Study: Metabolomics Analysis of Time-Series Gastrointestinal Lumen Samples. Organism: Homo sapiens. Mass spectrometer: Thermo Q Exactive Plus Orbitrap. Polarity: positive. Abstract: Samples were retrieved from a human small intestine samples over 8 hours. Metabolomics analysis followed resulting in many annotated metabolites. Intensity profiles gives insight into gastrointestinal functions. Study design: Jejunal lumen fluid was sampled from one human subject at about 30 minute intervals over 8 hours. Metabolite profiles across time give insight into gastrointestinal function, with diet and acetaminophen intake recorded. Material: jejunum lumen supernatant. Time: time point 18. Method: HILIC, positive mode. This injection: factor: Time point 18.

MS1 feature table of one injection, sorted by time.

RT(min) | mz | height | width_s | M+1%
1.04 | 237.186 | 4.1e5 | 4 | -
1.04 | 248.150 | 3.5e5 | 2 | -
1.04 | 169.123 | 3.5e5 | 2 | -
1.04 | 230.175 | 3.0e5 | 4 | -
1.04 | 171.102 | 2.9e5 | 2 | -
1.04 | 83.049 | 2.8e5 | 2 | -
1.04 | 84.584 | 2.5e5 | 2 | -
1.04 | 234.134 | 2.5e5 | 2 | -
1.04 | 300.160 | 2.4e5 | 3 | -
1.04 | 434.291 | 2.2e5 | 2 | -
1.04 | 151.112 | 2.1e5 | 3 | -
1.04 | 142.004 | 2.0e5 | 12 | -
1.04 | 170.154 | 2.0e6 | 2 | 10
1.04 | 81.070 | 1.8e6 | 2 | -
1.04 | 181.159 | 1.7e6 | 2 | -
1.04 | 211.170 | 1.7e6 | 2 | -
1.04 | 193.159 | 1.6e6 | 2 | -
1.04 | 417.370 | 1.5e6 | 2 | 26
1.04 | 114.092 | 1.5e6 | 2 | -
1.04 | 192.151 | 1.4e6 | 2 | -
1.04 | 368.316 | 1.4e6 | 2 | 29
1.04 | 723.662 | 1.4e6 | 2 | 43
1.04 | 370.296 | 1.3e6 | 2 | 19
1.04 | 242.175 | 1.2e6 | 2 | -
1.04 | 107.086 | 1.1e6 | 3 | -
1.04 | 227.165 | 1.1e6 | 2 | 21
1.04 | 91.054 | 1.1e6 | 2 | -
1.04 | 123.117 | 9.7e5 | 3 | -
1.04 | 128.107 | 9.1e5 | 2 | -
1.04 | 214.180 | 9.0e5 | 2 | -
1.04 | 350.327 | 8.9e5 | 2 | -
1.04 | 175.149 | 8.4e5 | 2 | -
1.04 | 444.381 | 8.2e5 | 2 | 28
1.04 | 131.086 | 7.6e5 | 2 | -
1.04 | 79.054 | 6.8e5 | 2 | -
1.04 | 93.070 | 6.6e5 | 2 | -
1.04 | 147.117 | 6.5e5 | 2 | -
1.04 | 149.133 | 6.2e5 | 2 | -
1.04 | 227.178 | 6.0e5 | 2 | -
1.04 | 245.175 | 6.0e5 | 2 | -
1.04 | 121.101 | 5.4e5 | 3 | -
1.04 | 430.365 | 5.3e5 | 2 | -
1.04 | 126.092 | 5.0e5 | 2 | -
1.04 | 111.081 | 4.7e5 | 3 | -
1.04 | 97.065 | 4.6e5 | 3 | -
1.04 | 285.218 | 4.2e5 | 2 | -
1.04 | 61.047 | 4.1e5 | 2 | -
1.04 | 107.844 | 4.1e5 | 2 | -
1.04 | 224.165 | 4.0e5 | 2 | -
1.04 | 340.322 | 3.9e5 | 2 | -
1.04 | 105.070 | 3.9e5 | 2 | -
1.04 | 386.327 | 3.7e5 | 2 | -
1.04 | 250.179 | 3.6e5 | 2 | -
1.04 | 156.139 | 3.5e5 | 2 | -
1.04 | 240.196 | 3.3e5 | 2 | -
1.04 | 133.101 | 3.3e5 | 2 | -
1.04 | 212.165 | 3.1e5 | 3 | -
1.04 | 119.086 | 3.1e5 | 2 | -
1.04 | 149.096 | 3.0e5 | 2 | -
1.04 | 184.170 | 2.9e5 | 2 | -
1.04 | 141.091 | 2.9e5 | 2 | -
1.04 | 180.175 | 2.9e5 | 2 | -
1.04 | 424.283 | 2.7e5 | 1 | -
1.04 | 67.055 | 2.6e5 | 2 | -
1.04 | 236.201 | 2.6e5 | 3 | -
1.04 | 350.306 | 2.6e5 | 2 | -
1.04 | 107.846 | 2.6e5 | 2 | -
1.04 | 61.047 | 2.5e5 | 2 | -
1.04 | 261.243 | 2.4e5 | 2 | -
1.04 | 85.065 | 2.3e5 | 4 | -
1.04 | 117.070 | 2.3e5 | 2 | -
1.04 | 96.089 | 2.2e5 | 2 | -
1.04 | 179.143 | 2.1e5 | 3 | -
1.04 | 312.327 | 2.1e5 | 1 | -
1.04 | 227.128 | 2.0e5 | 3 | -
1.04 | 278.270 | 2.0e5 | 3 | -
1.04 | 83.086 | 2.0e5 | 2 | -
1.04 | 97.101 | 2.0e5 | 2 | -
1.04 | 141.128 | 2.0e5 | 1 | -
1.04 | 319.285 | 1.9e5 | 2 | -
1.04 | 210.186 | 1.9e5 | 2 | -
1.04 | 137.096 | 1.7e5 | 2 | -
1.05 | 292.285 | 1.2e6 | 3 | 25
1.05 | 109.101 | 1.1e6 | 3 | -
1.05 | 336.327 | 9.5e5 | 2 | 30
1.05 | 249.206 | 7.9e5 | 2 | -
1.05 | 310.311 | 6.9e5 | 2 | -
1.05 | 152.071 | 5.1e5 | 2 | -
1.05 | 142.123 | 4.1e5 | 4 | -
1.05 | 394.353 | 3.6e5 | 3 | -
1.05 | 432.297 | 3.4e5 | 2 | -
1.05 | 123.081 | 3.0e5 | 3 | -
1.05 | 429.369 | 2.5e5 | 2 | -
1.05 | 266.212 | 2.4e5 | 2 | -
1.05 | 165.128 | 2.4e5 | 3 | -
1.05 | 153.128 | 2.3e5 | 3 | -
1.06 | 354.337 | 2.3e6 | 2 | 21
1.06 | 74.097 | 2.3e6 | 6 | -
1.06 | 291.254 | 1.9e6 | 2 | 19
1.06 | 192.139 | 1.7e6 | 2 | 11
